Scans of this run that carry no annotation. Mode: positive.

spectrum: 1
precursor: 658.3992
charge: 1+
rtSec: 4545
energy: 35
mz: [245.050,268.145,414.377,425.452,430.260,454.320,468.112,478.110,493.361,498.543,520.165,541.342,543.041,560.497,568.016,614.165,615.641,623.444,632.202,640.307,641.059,646.465]
intensity: [0.187,0.202,0.250,0.191,0.360,0.489,0.249,0.198,0.378,0.209,0.400,0.249,0.859,0.560,0.468,0.289,0.300,0.195,0.316,1.000,0.693,0.601]

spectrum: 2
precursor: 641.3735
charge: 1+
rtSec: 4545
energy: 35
mz: [214.078,265.172,287.088,299.144,366.442,390.877,415.377,494.234,510.369,511.395,544.181,545.018,576.357,587.347,588.413,597.574,605.476,606.405,619.367,622.207,622.833,623.503]
intensity: [0.065,0.105,0.075,0.074,0.070,0.077,0.065,0.048,0.132,0.052,0.051,0.071,0.163,0.089,0.056,0.085,0.726,0.210,0.078,0.262,0.200,1.000]

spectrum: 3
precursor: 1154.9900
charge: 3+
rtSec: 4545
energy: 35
mz: [1329.746,1456.434,1713.609,1756.394,1819.925,1838.974,1842.628,1845.608,1882.540,1894.909,1924.825,1926.005,1930.265,1946.121,1946.901,1951.416,1961.483,1966.602,1980.492,1985.775,1988.338,1992.016]
intensity: [0.084,0.079,0.067,0.064,0.121,0.066,0.097,0.094,1.000,0.136,0.075,0.086,0.146,0.177,0.075,0.079,0.083,0.079,0.569,0.059,0.139,0.231]

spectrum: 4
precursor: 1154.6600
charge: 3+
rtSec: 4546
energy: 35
mz: [1456.271,1843.407,1850.866,1862.990,1887.883,1939.982,1955.550,1958.336,1959.733,1961.695,1977.299,1980.714,1983.662,1985.499,1989.718,1992.386,1993.604,1995.285]
intensity: [0.041,0.207,0.302,0.249,0.265,0.121,0.392,0.042,0.069,0.052,1.000,0.092,0.149,0.267,0.047,0.166,0.062,0.074]

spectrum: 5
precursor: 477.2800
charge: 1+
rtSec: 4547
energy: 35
mz: [335.317,336.332,415.399,416.370,458.259,459.253]
intensity: [0.355,0.570,0.055,0.083,0.552,1.000]

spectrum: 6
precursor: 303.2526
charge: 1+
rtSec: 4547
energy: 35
mz: [241.111,249.128,267.120,285.116]
intensity: [0.109,0.050,1.000,0.590]

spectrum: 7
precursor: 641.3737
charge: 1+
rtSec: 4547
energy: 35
mz: [265.128,441.402,449.503,469.102,475.881,479.326,498.147,593.631,623.547]
intensity: [0.058,0.168,0.112,0.063,0.443,0.159,0.076,0.297,1.000]

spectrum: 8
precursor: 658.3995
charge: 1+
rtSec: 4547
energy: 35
mz: [255.106,317.136,366.447,413.292,427.265,430.436,527.505,543.596,557.478,569.207,596.091,599.004,600.136,606.346,612.210,612.966,622.410,640.263,641.111,642.115,643.881,649.129]
intensity: [0.207,0.634,0.176,0.283,0.155,0.251,0.339,0.303,0.221,0.172,0.206,0.333,0.481,0.211,0.265,0.224,0.257,1.000,0.496,0.245,0.170,0.419]

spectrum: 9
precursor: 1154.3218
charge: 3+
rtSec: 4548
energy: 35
mz: [1127.415,1462.289,1793.927,1854.698,1897.573,1903.844,1934.979,1936.400,1944.292,1946.663,1948.072,1955.024,1956.362,1967.365,1976.482,1978.802,1981.257,1982.267,1984.293,1990.130,1991.893,1998.499]
intensity: [0.081,0.085,0.059,0.068,0.486,0.063,0.133,0.083,0.194,0.417,0.385,0.393,0.393,0.115,0.080,0.063,1.000,0.060,0.238,0.078,0.224,0.662]

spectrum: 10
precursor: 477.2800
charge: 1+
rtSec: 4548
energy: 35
mz: [335.380,336.303,416.039,458.343,459.267]
intensity: [0.219,0.395,0.139,0.314,1.000]

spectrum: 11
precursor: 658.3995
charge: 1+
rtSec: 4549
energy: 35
mz: [284.223,299.290,317.298,475.456,478.331,479.279,535.932,543.261,547.547,550.113,569.515,571.722,572.614,573.488,591.959,598.392,599.253,619.077,625.999,639.405,640.913,646.628]
intensity: [0.084,0.208,0.209,0.094,0.122,0.130,0.139,0.088,0.089,0.102,0.091,0.223,0.138,0.178,0.122,0.132,0.104,0.138,0.094,0.164,1.000,0.447]

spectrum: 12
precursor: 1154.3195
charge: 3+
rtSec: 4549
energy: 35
mz: [1280.434,1456.932,1850.518,1864.943,1872.099,1889.453,1911.152,1926.460,1935.431,1945.353,1951.816,1972.437,1973.151,1974.638,1975.703,1981.548,1986.118,1988.131,1993.257,1996.536,1997.464,1999.268]
intensity: [0.042,0.124,0.105,0.075,0.061,1.000,0.121,0.066,0.260,0.094,0.046,0.117,0.053,0.062,0.504,0.160,0.053,0.538,0.052,0.693,0.044,0.114]

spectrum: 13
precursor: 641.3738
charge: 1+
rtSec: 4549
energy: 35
mz: [510.069,525.905,549.583,557.289,558.284,559.988,574.244,583.802,587.402,597.487,604.342,605.307,622.120,623.325,628.958]
intensity: [0.060,0.042,0.043,0.077,0.044,0.072,0.066,0.040,0.043,0.043,0.043,0.284,0.129,1.000,0.087]

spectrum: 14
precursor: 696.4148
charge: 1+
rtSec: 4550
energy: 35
mz: [355.096,498.524,516.267,534.266,539.544,548.183,549.488,577.550,581.477,583.073,599.188,604.879,635.142,636.805,641.470,652.028,660.655,661.745,666.720,677.602,678.468,686.551]
intensity: [0.459,0.233,0.323,0.181,0.338,0.240,0.222,0.197,0.292,0.241,0.243,0.361,0.153,0.198,0.301,0.297,0.189,0.631,0.158,0.378,1.000,0.460]

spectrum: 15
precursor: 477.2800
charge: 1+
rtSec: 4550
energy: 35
mz: [335.295,336.303,415.318,416.364,458.306,459.250]
intensity: [0.188,0.455,0.073,0.086,0.429,1.000]

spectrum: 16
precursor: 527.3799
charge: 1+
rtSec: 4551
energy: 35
mz: [255.194,265.126,283.123,396.237,467.274,509.246]
intensity: [0.216,0.052,1.000,0.751,0.060,0.168]

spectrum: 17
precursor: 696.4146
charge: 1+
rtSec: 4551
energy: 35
mz: [261.065,354.971,446.188,495.481,503.359,507.166,510.216,511.290,517.202,537.556,565.169,580.043,583.473,588.826,616.932,630.314,639.682,661.160,677.574,678.396,680.364,686.944]
intensity: [0.778,0.379,0.339,0.267,0.339,0.738,0.321,0.428,0.239,0.295,0.239,0.646,0.592,0.520,0.554,0.296,0.297,1.000,0.913,0.906,0.266,0.407]

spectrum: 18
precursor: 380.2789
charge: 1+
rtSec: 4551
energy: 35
mz: [119.930,186.102,243.235,261.276,272.241,284.252,286.123,310.202,324.347,334.320,336.338,344.263,361.715,362.327]
intensity: [0.137,0.047,0.316,1.000,0.045,0.049,0.062,0.040,0.050,0.051,0.253,0.133,0.064,0.888]

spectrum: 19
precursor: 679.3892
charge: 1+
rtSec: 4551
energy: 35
mz: [279.080,340.417,350.302,433.034,517.789,521.740,522.992,545.733,547.801,548.473,558.337,561.460,598.780,600.574,606.944,651.783,652.690,656.165,660.678,661.649,667.524,670.953]
intensity: [0.196,0.259,0.190,0.137,0.129,0.164,0.133,0.248,0.274,0.158,0.218,0.129,0.440,0.167,0.302,0.146,0.200,0.156,1.000,0.309,0.214,0.249]

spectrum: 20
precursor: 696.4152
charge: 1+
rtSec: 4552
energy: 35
mz: [355.062,356.850,408.142,499.300,510.264,516.565,531.461,534.450,565.709,566.380,583.435,605.420,620.868,626.577,647.396,653.349,655.207,661.437,662.313,665.580,678.117,678.854]
intensity: [0.505,0.576,0.219,1.000,0.252,0.250,0.189,0.360,0.175,0.206,0.320,0.176,0.374,0.682,0.327,0.333,0.174,0.313,0.345,0.236,0.306,0.567]

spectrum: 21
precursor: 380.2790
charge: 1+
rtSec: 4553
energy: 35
mz: [119.982,258.075,261.312,272.218,279.196,298.014,324.102,334.102,336.315,344.323,362.271]
intensity: [0.247,0.068,0.797,0.048,0.044,0.042,0.094,0.070,0.190,0.157,1.000]

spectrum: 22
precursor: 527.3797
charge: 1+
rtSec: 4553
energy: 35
mz: [156.109,255.174,283.173,396.240,509.386,515.518]
intensity: [0.100,0.381,0.940,1.000,0.089,0.049]

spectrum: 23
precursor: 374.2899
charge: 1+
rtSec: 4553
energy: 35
mz: [147.887,328.169,338.146,356.238]
intensity: [0.044,0.056,0.193,1.000]

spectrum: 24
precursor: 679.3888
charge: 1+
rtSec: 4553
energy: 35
mz: [259.110,284.254,359.322,409.973,433.029,453.301,466.476,467.733,475.393,495.430,514.306,517.742,530.342,541.148,563.500,590.588,631.047,651.841,659.430,660.950,661.599,669.977]
intensity: [0.162,0.497,0.497,0.242,0.326,0.223,0.348,0.297,0.170,0.219,0.288,0.167,0.235,0.187,0.197,0.175,0.291,0.157,0.249,1.000,0.562,0.403]

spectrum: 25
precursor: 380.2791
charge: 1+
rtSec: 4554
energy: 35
mz: [120.088,243.303,249.197,261.194,263.318,279.323,284.191,286.271,296.153,298.255,300.174,334.366,344.285,362.417]
intensity: [0.261,0.331,0.049,1.000,0.061,0.044,0.041,0.065,0.043,0.119,0.050,0.067,0.178,0.868]

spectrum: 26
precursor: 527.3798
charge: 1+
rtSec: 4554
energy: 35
mz: [156.145,255.105,283.202,332.113,396.345,408.345,436.453,509.283]
intensity: [0.170,0.358,1.000,0.040,0.728,0.043,0.051,0.118]

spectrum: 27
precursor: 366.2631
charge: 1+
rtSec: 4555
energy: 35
mz: [105.905,196.169,231.093,241.092,243.245,258.151,261.248,270.106,284.100,296.115,310.076,348.380]
intensity: [0.046,0.058,0.060,0.043,0.215,0.041,1.000,0.061,0.047,0.059,0.042,0.544]

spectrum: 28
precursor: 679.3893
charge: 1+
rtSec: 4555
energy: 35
mz: [278.193,359.318,431.217,433.186,455.518,457.654,521.621,538.244,541.217,561.504,588.578,597.100,598.448,602.811,607.846,629.571,633.466,636.301,643.179,655.637,661.300,667.486]
intensity: [0.178,0.247,0.190,0.136,0.114,0.173,0.183,0.115,0.164,0.126,0.111,0.116,0.244,0.162,0.222,0.130,0.148,0.303,0.160,0.421,1.000,0.186]

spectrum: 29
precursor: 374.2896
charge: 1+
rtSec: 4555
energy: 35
mz: [338.273,356.254]
intensity: [0.103,1.000]

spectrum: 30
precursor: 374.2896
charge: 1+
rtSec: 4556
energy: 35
mz: [338.171,356.253]
intensity: [0.081,1.000]

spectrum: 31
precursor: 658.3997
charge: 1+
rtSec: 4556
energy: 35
mz: [317.365,318.208,321.250,327.085,357.261,471.400,513.596,524.933,532.914,545.678,566.519,585.527,599.603,615.604,623.275,626.988,627.778,641.180,641.834,642.505,646.617,648.643]
intensity: [0.193,0.400,0.169,0.196,0.578,0.242,0.261,0.388,0.272,0.238,0.229,0.263,0.219,0.601,0.210,0.611,0.255,1.000,0.438,0.213,0.211,0.245]

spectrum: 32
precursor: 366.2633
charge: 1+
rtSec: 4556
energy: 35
mz: [105.901,163.169,242.751,261.144,279.194,282.190,296.314,310.141,320.297,348.310]
intensity: [0.067,0.055,0.084,1.000,0.041,0.045,0.049,0.045,0.083,0.455]

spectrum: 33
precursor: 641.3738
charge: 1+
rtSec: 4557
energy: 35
mz: [412.405,440.331,496.317,499.467,513.090,523.305,527.951,529.871,540.455,557.395,558.106,563.798,577.502,588.443,594.695,605.010,606.219,608.029,623.740,624.475,625.890,627.546]
intensity: [0.089,0.186,0.088,0.089,0.074,0.075,0.074,0.137,0.100,0.134,0.240,0.090,0.145,0.161,0.082,0.123,0.161,0.082,0.513,1.000,0.164,0.160]

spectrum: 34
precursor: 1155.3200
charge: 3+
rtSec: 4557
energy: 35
mz: [1838.800,1858.922,1866.929,1874.092,1887.059,1908.577,1911.755,1915.935,1936.687,1950.828,1961.103,1964.657,1973.837,1975.822,1980.448,1982.195,1989.134,1991.920,1993.205,1999.607]
intensity: [0.239,0.077,0.059,0.136,0.084,0.168,0.146,0.085,0.057,0.043,0.044,0.059,0.176,1.000,0.086,0.042,0.042,0.074,0.052,0.116]

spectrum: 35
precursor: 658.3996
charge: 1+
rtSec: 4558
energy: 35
mz: [317.217,318.157,357.377,367.321,408.340,427.191,469.093,479.322,483.471,501.481,519.626,528.370,532.399,554.254,573.533,599.274,618.528,623.478,639.288,641.195,644.486,647.228]
intensity: [0.156,0.506,0.478,0.152,0.142,0.161,0.175,0.157,0.193,0.156,0.279,0.214,0.194,0.187,0.207,0.185,0.281,0.323,0.194,1.000,0.164,0.433]

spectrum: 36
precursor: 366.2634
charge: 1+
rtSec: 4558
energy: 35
mz: [105.981,177.122,243.241,244.278,261.204,282.138,283.860,310.259,348.357]
intensity: [0.117,0.060,0.375,0.067,1.000,0.058,0.116,0.055,0.347]

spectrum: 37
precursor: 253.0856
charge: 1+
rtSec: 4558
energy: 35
mz: [94.991,108.936,111.027,128.905,138.909,151.065,151.906,155.185,159.073,176.989,182.996,185.160,197.078,198.189,211.196,217.232,225.216,235.111,237.898,238.879,243.241,251.159]
intensity: [0.090,0.060,0.090,0.056,0.045,0.665,0.060,0.043,0.067,0.042,0.074,0.081,0.200,0.067,0.074,0.392,0.247,1.000,0.214,0.106,0.044,0.064]

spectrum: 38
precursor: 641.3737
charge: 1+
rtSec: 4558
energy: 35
mz: [318.206,324.075,404.087,414.476,416.177,467.409,494.410,511.517,512.322,523.275,535.308,540.442,553.844,557.565,558.368,569.693,594.441,598.494,605.398,606.346,615.910,624.181]
intensity: [0.052,0.061,0.070,0.085,0.126,0.076,0.086,0.104,0.055,0.122,0.078,0.113,0.056,0.064,0.201,0.067,0.062,0.059,0.077,0.156,0.084,1.000]

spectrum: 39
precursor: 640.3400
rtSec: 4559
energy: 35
mz: [337.372,538.471,556.343,586.289,603.851,604.467,622.271]
intensity: [0.049,0.066,0.763,0.172,0.098,0.249,1.000]

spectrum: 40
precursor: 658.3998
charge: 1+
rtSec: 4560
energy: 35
mz: [271.082,297.180,316.867,318.086,357.180,367.401,472.998,480.027,495.479,497.564,525.472,544.455,552.918,554.297,570.036,601.277,602.236,603.175,614.453,624.173,641.209,642.120]
intensity: [0.181,0.178,0.178,0.254,0.241,0.158,0.370,0.315,0.265,0.182,0.179,0.300,0.301,0.233,0.224,0.159,0.689,0.231,0.167,0.175,1.000,0.660]

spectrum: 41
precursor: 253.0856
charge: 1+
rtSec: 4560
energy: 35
mz: [111.967,119.118,135.062,150.971,174.956,185.106,198.055,207.167,208.922,217.110,225.167,235.126,237.850]
intensity: [0.072,0.122,0.088,0.814,0.100,0.077,0.045,0.138,0.047,0.215,0.270,1.000,0.224]

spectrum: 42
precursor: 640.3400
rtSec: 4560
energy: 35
mz: [538.427,556.322,586.223,604.224,622.243]
intensity: [0.056,0.557,0.134,0.452,1.000]

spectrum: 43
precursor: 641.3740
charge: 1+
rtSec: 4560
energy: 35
mz: [368.447,412.087,427.150,440.148,496.251,510.528,513.541,521.028,556.460,558.324,560.482,576.105,597.574,606.434,609.407,610.883,623.361,624.312,627.881,631.808,633.010,633.778]
intensity: [0.133,0.124,0.148,0.179,0.105,0.105,0.111,0.233,0.297,0.900,0.194,0.130,0.088,0.205,0.129,0.117,0.095,1.000,0.119,0.397,0.112,0.108]

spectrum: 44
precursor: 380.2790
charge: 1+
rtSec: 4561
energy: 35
mz: [117.915,119.866,120.951,173.125,178.029,244.308,245.173,262.162,298.178,310.812,337.416,345.424,346.217,363.313]
intensity: [0.050,0.226,0.056,0.063,0.064,0.230,0.059,0.452,0.056,0.065,0.198,0.112,0.050,1.000]

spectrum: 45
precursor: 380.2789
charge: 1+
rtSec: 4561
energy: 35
mz: [119.952,121.044,157.121,234.211,244.206,245.086,261.249,262.258,280.284,299.065,310.918,319.397,325.208,329.255,335.221,337.279,345.324,362.375,363.328]
intensity: [0.291,0.074,0.062,0.052,0.322,0.052,0.327,0.691,0.054,0.046,0.062,0.066,0.055,0.113,0.101,0.158,0.105,0.204,1.000]

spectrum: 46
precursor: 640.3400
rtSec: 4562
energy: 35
mz: [538.379,556.311,586.263,604.226,622.220]
intensity: [0.113,0.715,0.144,0.534,1.000]

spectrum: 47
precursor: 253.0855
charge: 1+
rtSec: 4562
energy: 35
mz: [109.083,148.931,150.995,152.119,153.049,156.863,166.808,168.930,174.854,195.102,197.202,206.108,207.048,208.860,210.982,217.125,225.145,234.283,235.133,238.276,244.168,247.089]
intensity: [0.143,0.049,1.000,0.102,0.132,0.044,0.041,0.103,0.070,0.126,0.215,0.047,0.189,0.102,0.161,0.104,0.575,0.085,0.897,0.181,0.089,0.091]

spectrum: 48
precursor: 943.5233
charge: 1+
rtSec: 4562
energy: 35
mz: [698.643,826.430,852.269,883.021,886.045,892.084,927.099,930.218]
intensity: [0.513,0.204,0.344,0.085,0.085,1.000,0.141,0.760]

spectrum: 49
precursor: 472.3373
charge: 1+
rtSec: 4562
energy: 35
mz: [315.303,341.251,426.327,454.256]
intensity: [0.268,0.606,0.492,1.000]

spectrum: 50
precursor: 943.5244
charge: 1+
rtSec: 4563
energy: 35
mz: [485.450,563.919,605.420,662.792,731.213,759.979,818.730,830.380,833.638,839.200,852.022,852.933,854.636,874.615,877.797,886.773,902.076,907.495,913.406,915.715,922.758,925.436]
intensity: [0.391,0.389,0.407,0.613,0.404,0.325,0.919,0.372,0.308,0.704,0.412,0.727,0.333,0.676,0.698,0.917,0.447,0.587,0.287,0.312,0.618,1.000]

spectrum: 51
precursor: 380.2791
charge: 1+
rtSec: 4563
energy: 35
mz: [119.938,176.968,244.302,261.224,262.277,272.141,286.167,298.138,311.159,319.289,336.239,337.277,362.328,363.330,364.380]
intensity: [0.218,0.051,0.240,0.597,0.803,0.050,0.043,0.042,0.045,0.061,0.176,0.193,0.552,1.000,0.046]

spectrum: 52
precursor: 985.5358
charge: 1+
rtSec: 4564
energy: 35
mz: [386.031,435.302,557.718,570.354,581.313,601.525,657.215,732.615,750.324,813.735,820.494,822.688,859.576,889.507,909.428,910.857,914.715,925.594,928.736,966.772,967.666,968.584]
intensity: [0.373,0.369,0.434,0.350,0.330,0.320,0.419,0.658,0.384,0.354,0.970,0.708,0.320,0.750,0.363,0.392,1.000,0.423,0.490,0.635,0.294,0.324]

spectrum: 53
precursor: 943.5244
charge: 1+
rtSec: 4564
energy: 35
mz: [383.473,463.774,467.057,479.519,480.447,504.983,600.252,676.204,707.631,725.658,735.639,772.147,778.801,782.307,826.435,842.810,846.799,884.534,887.359,911.211]
intensity: [0.204,0.177,0.072,0.065,0.400,0.078,0.296,0.244,0.108,0.429,0.159,0.112,0.253,1.000,0.264,0.359,0.064,0.227,0.231,0.311]

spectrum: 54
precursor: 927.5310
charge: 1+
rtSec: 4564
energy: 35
mz: [390.898,436.958,469.481,486.425,516.134,627.285,654.690,694.481,735.528,740.818,789.175,801.699,810.384,825.791,839.942,856.603,870.903,874.107,891.975,905.767,913.079,913.723]
intensity: [0.449,0.215,0.265,0.397,0.401,0.194,0.349,0.742,0.216,0.387,0.643,0.338,0.171,0.164,0.608,0.189,0.345,0.446,0.572,0.314,0.328,1.000]

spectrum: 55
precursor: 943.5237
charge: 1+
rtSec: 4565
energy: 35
mz: [438.188,530.307,567.460,571.579,581.171,599.035,617.456,618.255,636.811,737.999,795.047,809.625,817.766,834.351,847.942,867.510,884.875,885.507,902.702,923.904,925.403,926.865]
intensity: [0.232,0.227,1.000,0.192,0.438,0.179,0.174,0.200,0.540,0.372,0.196,0.615,0.334,0.438,0.461,0.301,0.187,0.514,0.582,0.268,0.441,0.515]

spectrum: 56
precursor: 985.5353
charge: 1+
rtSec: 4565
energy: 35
mz: [837.624,842.752,878.072,888.770,890.372,967.585,974.057]
intensity: [0.078,0.131,0.697,0.347,0.189,1.000,0.377]

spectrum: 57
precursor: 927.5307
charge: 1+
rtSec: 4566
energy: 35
mz: [432.368,444.367,488.410,596.639,598.532,638.558,667.515,705.375,777.072,794.386,805.088,846.836,850.747,868.478,870.285,882.869,891.532,895.707,898.580,899.767,909.131,909.819]
intensity: [0.264,0.222,0.226,0.329,0.281,0.379,0.284,0.271,0.386,0.364,0.454,0.593,0.350,0.261,0.225,0.433,0.640,0.275,0.443,0.575,1.000,0.348]

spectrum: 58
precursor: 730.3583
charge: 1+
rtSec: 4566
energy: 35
mz: [263.170,293.268,321.121,410.278,468.154,565.177,711.764]
intensity: [0.303,0.107,0.358,0.445,1.000,0.103,0.070]

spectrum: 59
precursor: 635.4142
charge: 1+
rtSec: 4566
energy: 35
mz: [200.067,325.329,441.213,447.199,451.200,470.453,489.511,492.216,494.248,534.959,562.035,570.746,577.525,589.837,603.245,605.565,613.106,617.186,618.225,624.588,625.979,626.705]
intensity: [0.096,0.096,0.521,0.300,0.075,0.486,0.088,0.116,0.185,0.645,0.233,0.131,0.140,0.142,0.185,0.328,0.464,1.000,0.158,0.271,0.213,0.236]

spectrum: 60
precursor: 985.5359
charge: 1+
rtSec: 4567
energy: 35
mz: [588.513,779.416,871.600,940.890,956.773,962.971,966.604]
intensity: [0.389,0.199,0.170,0.128,1.000,0.198,0.330]

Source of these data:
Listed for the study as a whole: food metagenome, blank sample
MS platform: LTQ-FT (Thermo Fisher Scientific)
Run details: food: Natto; organism: food metagenome
Title: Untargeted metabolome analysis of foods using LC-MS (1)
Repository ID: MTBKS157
